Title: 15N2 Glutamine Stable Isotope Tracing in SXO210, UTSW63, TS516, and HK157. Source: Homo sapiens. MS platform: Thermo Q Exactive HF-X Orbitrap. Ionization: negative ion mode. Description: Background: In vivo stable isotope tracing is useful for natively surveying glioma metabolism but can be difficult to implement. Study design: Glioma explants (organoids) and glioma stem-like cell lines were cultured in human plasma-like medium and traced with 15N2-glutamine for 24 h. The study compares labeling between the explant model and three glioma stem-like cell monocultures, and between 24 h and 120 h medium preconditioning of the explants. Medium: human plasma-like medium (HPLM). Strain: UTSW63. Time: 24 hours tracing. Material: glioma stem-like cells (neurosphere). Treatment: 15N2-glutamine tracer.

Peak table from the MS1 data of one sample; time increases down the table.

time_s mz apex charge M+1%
631 292.946 3.8e4 - -
632 340.924 1.1e5 1 20
632 313.931 7.1e4 - -
632 384.893 5.3e4 - -
632 203.056 4.7e4 - -
632 234.921 4.4e4 - -
632 141.020 3.9e4 - -
634 229.048 3.8e5 - -
634 160.015 2.2e5 - -
634 187.026 2.1e5 - -
634 128.010 1.8e5 - -
634 153.981 1.2e5 - -
634 204.913 9.5e4 - -
634 275.017 6.1e4 - -
634 362.906 5.0e4 - -
635 116.928 6.4e5 - -
635 109.004 5.2e5 - -
635 232.979 2.2e5 - -
635 143.991 6.0e4 - -
635 169.031 4.1e4 - -
636 215.032 8.5e5 - -
636 220.944 2.1e5 - -
636 213.989 9.7e4 - -
637 173.957 2.6e5 - -
637 166.975 6.9e4 - -
637 246.062 6.7e4 - -
637 155.947 5.9e4 - -
638 232.924 5.0e5 - -
638 101.024 3.2e5 - -
638 235.953 1.8e5 - -
638 286.912 1.8e5 - -
638 292.891 8.7e4 - -
638 310.902 5.9e4 - -
638 368.919 5.7e4 - -
638 154.966 3.8e4 - -
638 177.040 3.8e4 - -
639 135.945 7.0e5 - -
639 233.924 8.8e4 - -
642 208.934 8.9e5 - -
642 191.019 8.7e5 - -
642 137.003 2.6e5 - -
642 251.961 1.6e5 - -
642 85.004 4.3e4 - -
643 482.961 5.8e5 - -
643 210.931 3.4e5 - -
643 564.952 1.6e5 1 25
643 281.972 1.6e5 - -
643 402.994 1.4e5 - -
643 504.943 1.1e5 - -
643 144.975 7.0e4 - -
643 520.917 6.7e4 - -
643 216.036 5.5e4 - -
643 176.983 4.1e4 - -
643 484.955 4.0e4 - -
644 180.005 2.8e5 - -
644 254.008 9.2e4 - -
644 209.934 8.8e4 - -
644 288.909 8.0e4 - -
644 526.925 5.0e4 - -
644 252.460 4.0e4 - -
645 116.928 8.1e5 - -
645 483.957 1.5e5 1 15
645 542.899 5.0e4 - -
645 504.931 3.8e4 - -
647 169.015 7.1e5 - -
647 137.003 3.0e5 - -
647 230.032 5.8e4 - -
647 164.994 5.2e4 - -
647 586.934 4.0e4 - -
648 141.048 4.3e4 - -
648 281.978 4.2e4 - -
648 162.960 4.2e4 - -
649 89.026 4.4e4 - -
650 482.973 6.0e4 - -
650 481.977 5.6e4 - -
650 178.934 4.5e4 - -
651 135.945 7.3e5 - -
651 294.993 4.2e5 - -
651 213.001 8.7e4 - -
651 310.978 7.9e4 - -
652 372.970 1.3e5 - -
652 295.004 9.8e4 - -
652 273.010 9.4e4 - -
652 371.974 4.2e4 - -
652 169.098 3.9e4 - -
654 147.030 1.0e5 - -
654 293.997 9.3e4 - -
654 228.975 5.4e4 - -
654 310.965 4.8e4 - -
654 332.960 4.1e4 - -
654 187.097 3.9e4 - -
655 168.948 5.3e4 - -
655 138.002 5.2e4 - -
655 189.040 5.0e4 - -
655 211.964 3.8e4 - -
656 154.965 4.5e5 - -
656 85.029 2.0e5 - -
656 134.047 1.1e5 - -
656 168.999 9.8e4 - -
656 191.005 5.1e4 - -
656 366.986 5.0e4 - -
656 338.988 4.5e4 - -
656 185.082 3.8e4 - -
657 173.009 7.2e5 1 8
657 129.019 3.7e5 - -
657 191.067 1.4e5 - -
659 96.969 5.6e5 - -
659 115.076 3.2e5 - -
659 190.971 8.9e4 - -
661 191.023 1.3e5 - -
662 196.902 4.7e4 - -
662 192.955 4.6e4 - -
662 135.045 4.2e4 - -
663 136.015 8.2e5 - -
663 87.045 6.0e5 1 3
663 76.970 1.7e5 - -
663 286.916 8.0e4 - -
663 175.024 5.5e4 - -
663 364.016 4.6e4 - -
663 422.087 4.5e4 - -
664 224.827 6.4e4 - -
664 259.920 4.2e4 - -
665 242.872 6.1e5 - -
665 304.078 4.1e5 1 12
665 286.068 1.6e5 - -
665 100.985 1.3e5 - -
665 326.060 9.9e4 - -
665 342.034 6.7e4 - -
665 194.910 4.8e4 - -
666 239.871 6.1e5 - -
666 236.870 5.6e5 - -
666 162.893 4.4e5 - -
666 159.894 2.6e5 - -
666 160.892 2.6e5 - -
666 156.894 2.3e5 - -
666 318.848 2.1e5 - -
666 316.847 1.6e5 - -
666 312.849 1.6e5 - -
666 315.848 1.6e5 - -
666 164.895 1.5e5 - -
666 158.893 1.4e5 - -
666 161.894 1.4e5 - -
666 320.850 9.5e4 - -
666 317.848 7.9e4 - -
666 241.870 6.0e4 - -
668 116.983 1.8e5 - -
668 314.847 9.8e4 - -
668 235.871 5.2e4 - -
668 280.957 4.4e4 - -
669 196.904 5.9e4 - -
669 119.059 5.0e4 - -
669 119.036 4.8e4 - -
669 140.986 4.5e4 - -
670 227.021 4.1e4 - -
672 76.970 1.6e5 - -
672 302.890 7.8e4 - -
672 74.033 5.4e4 - -
673 220.887 9.7e4 - -
673 194.957 4.8e4 - -
673 96.977 4.6e4 - -
673 141.048 4.0e4 - -
677 246.981 1.8e5 - -
677 116.952 4.3e4 - -
677 248.057 3.8e4 - -
678 132.923 7.3e4 - -
678 168.949 4.7e4 - -
680 119.037 4.4e4 - -
682 135.945 7.0e5 - -
682 313.931 8.6e4 - -
682 156.944 4.9e4 - -
682 96.977 4.8e4 - -
683 204.970 1.5e5 - -
683 188.970 1.1e5 - -
683 165.040 4.0e4 - -
684 161.959 1.5e5 - -
684 522.979 1.2e5 - -
684 271.472 6.4e4 - -
684 99.009 5.5e4 - -
684 178.903 4.4e4 - -
684 301.483 4.1e4 - -
685 521.983 1.1e5 - -
685 196.983 7.6e4 - -
685 194.900 4.7e4 - -
686 114.980 1.1e5 - -
686 142.996 7.0e4 - -
686 169.029 4.8e4 - -
686 119.037 4.5e4 - -
686 172.953 3.9e4 - -
686 155.037 3.9e4 - -
688 271.971 5.2e4 - -
688 300.001 4.7e4 - -
689 136.015 8.9e5 - -
689 136.999 6.0e5 - -
689 217.029 2.9e5 - -
689 146.046 2.3e5 - -
689 116.972 2.1e5 - -
689 124.007 2.1e5 - -
689 174.040 1.9e5 - -
689 179.056 1.3e5 - -
689 92.928 5.6e4 - -
689 224.825 5.3e4 - -
689 119.947 4.5e4 - -
689 239.077 4.3e4 - -
690 601.009 1.0e5 - -
690 580.024 8.0e4 1 29
690 622.991 7.3e4 - -
691 579.027 6.0e5 1 11
691 289.009 1.6e5 - -
691 402.995 1.1e5 - -
691 638.965 9.0e4 - -
691 616.983 5.1e4 - -
692 119.037 4.9e4 - -
693 119.059 5.2e4 - -
693 170.942 4.3e4 - -
695 135.945 6.8e5 - -
695 116.905 5.7e4 - -
695 141.047 5.5e4 - -
695 194.856 5.5e4 - -
695 101.079 4.1e4 - -
696 194.900 4.5e4 - -
697 101.024 3.4e5 - -
697 338.988 7.8e4 - -
698 116.025 7.5e4 - -
699 156.991 8.0e5 - -
699 168.031 4.5e4 - -
699 85.999 4.1e4 - -
700 87.045 6.2e5 - -
700 262.955 2.1e5 - -
700 101.042 4.3e4 - -
700 193.026 4.1e4 - -
702 254.961 9.1e4 - -
703 213.085 8.5e4 - -
703 456.857 4.2e4 - -
704 224.826 6.4e4 - -
704 116.926 4.1e4 - -
705 131.082 2.3e5 - -
705 384.951 4.4e4 - -
706 137.003 6.6e5 - -
706 94.993 2.3e5 - -
707 242.051 6.6e4 - -
707 119.059 5.7e4 - -
707 101.079 4.2e4 - -
707 155.037 4.0e4 - -
709 135.945 6.5e5 - -
709 302.947 1.0e5 - -
709 158.970 1.0e5 - -
712 141.013 5.1e4 - -
714 193.026 4.0e4 - -
716 118.969 7.0e4 - -
718 135.945 6.9e5 - -
718 116.905 1.6e5 - -
718 146.966 6.7e4 - -
718 180.952 5.4e4 - -
719 99.009 6.4e4 - -
720 176.010 3.6e5 1 8
720 116.952 1.9e5 - -
720 194.912 6.9e4 - -
720 195.910 6.5e4 - -
720 132.982 3.9e4 - -
721 118.927 2.9e5 - -
721 344.958 8.6e4 - -
721 318.921 7.0e4 - -
721 135.894 6.7e4 - -
723 134.894 6.0e5 - -
723 203.021 3.4e5 - -
723 99.926 1.3e5 - -
723 194.911 8.0e4 - -
723 328.984 7.0e4 - -
723 316.890 6.9e4 - -
723 138.910 6.5e4 - -
723 263.012 5.0e4 - -
723 119.037 4.1e4 - -
723 85.999 4.0e4 - -
724 194.955 1.7e5 - -
724 274.880 1.7e5 - -
724 136.891 1.6e5 - -
724 176.895 8.2e4 - -
724 224.826 7.1e4 - -
724 298.931 4.8e4 - -
725 134.895 5.3e5 - -
725 130.087 5.2e4 - -
725 220.913 4.9e4 - -
726 114.934 5.9e5 - -
726 116.905 2.2e5 - -
726 196.904 1.7e5 - -
726 278.981 1.3e5 - -
726 236.918 1.0e5 - -
726 116.925 8.1e4 - -
726 116.936 4.3e4 - -
726 186.933 4.1e4 - -
727 137.003 8.5e5 - -
727 192.911 6.2e5 - -
727 273.883 4.8e5 1 10
727 350.860 2.7e5 1 27
727 270.888 1.1e5 - -
727 286.973 7.3e4 - -
727 428.837 5.5e4 - -
727 236.887 5.5e4 - -
728 196.902 2.6e5 - -
728 216.853 5.7e4 - -
730 156.991 8.1e5 - -
730 178.934 5.7e4 - -
730 115.921 5.2e4 - -
730 140.986 4.7e4 - -
730 137.035 4.1e4 - -
731 101.024 3.3e5 - -
731 194.957 1.6e5 - -
731 194.900 9.2e4 - -
731 116.926 8.2e4 - -
732 76.970 1.5e5 - -
732 269.212 4.1e4 - -
733 151.061 1.0e5 - -
733 140.012 3.9e4 - -
733 236.992 3.8e4 - -
734 99.006 5.1e5 - -
734 116.931 8.5e4 - -
734 112.051 4.4e4 - -
734 164.994 3.9e4 - -
735 116.931 7.3e4 - -
735 141.048 5.4e4 - -
738 278.929 6.8e4 - -
738 127.001 3.9e4 - -
739 360.932 5.1e4 - -
740 135.945 6.9e5 - -
740 174.992 5.2e4 - -
741 112.937 2.6e5 - -
741 224.827 6.5e4 - -
742 114.936 4.4e4 - -
744 176.983 3.9e4 - -
745 165.019 9.0e5 - -
745 96.977 4.3e4 - -
747 193.026 3.9e4 - -
748 194.855 8.3e4 - -
751 454.873 4.0e4 - -
752 194.957 8.0e4 - -
752 194.902 4.2e4 - -
754 135.945 7.3e5 - -
755 272.935 3.9e4 - -
758 96.977 5.3e4 - -
758 171.066 4.0e4 - -
759 364.026 1.9e5 1 17
759 224.826 6.2e4 - -
759 146.046 6.2e4 - -
759 116.983 5.7e4 - -
760 159.527 1.9e5 - -
760 241.048 1.2e5 - -
760 401.982 1.1e5 - -
760 440.008 8.8e4 - -
760 172.061 6.4e4 - -
760 417.956 6.4e4 - -
760 395.974 4.6e4 - -
760 408.891 3.9e4 - -
761 342.044 7.9e5 1 11
761 110.024 6.6e5 1 5
761 321.059 5.9e5 1 9
761 303.048 3.2e5 1 14
761 358.018 3.2e5 1 14
761 380.000 2.0e5 - -
761 408.899 1.8e5 - -
761 284.041 1.6e5 1 18
761 196.061 1.4e5 - -
761 204.005 1.3e5 - -
761 343.041 1.1e5 - -
761 386.008 1.0e5 - -
761 216.051 1.0e5 - -
761 419.987 9.0e4 - -
761 294.993 6.6e4 - -
761 424.036 6.3e4 - -
761 359.015 5.9e4 - -
762 111.009 2.8e5 - -
762 388.891 2.7e5 - -
762 343.994 1.8e5 - -
762 194.909 9.0e4 - -
762 484.879 8.5e4 - -
762 111.021 8.2e4 - -
762 361.007 6.3e4 - -
762 461.990 5.5e4 - -
762 483.985 4.7e4 - -
762 466.868 4.5e4 - -
762 191.068 4.2e4 - -
764 135.945 6.9e5 - -
764 160.015 1.3e5 - -
766 194.856 5.5e4 - -
766 140.986 4.6e4 - -
766 119.011 4.2e4 - -
766 116.952 4.1e4 - -
767 208.065 9.9e4 - -
767 156.944 4.4e4 - -
768 142.929 2.2e5 - -
769 227.101 2.0e5 1 11
771 145.098 5.6e5 1 9
771 160.949 5.9e4 - -
772 194.910 5.5e4 - -
772 311.914 5.2e4 - -
772 203.057 4.8e4 - -
773 156.991 7.5e5 - -
773 292.891 9.2e4 - -
774 286.912 1.2e5 - -
774 211.939 8.9e4 - -
774 325.161 4.7e4 - -
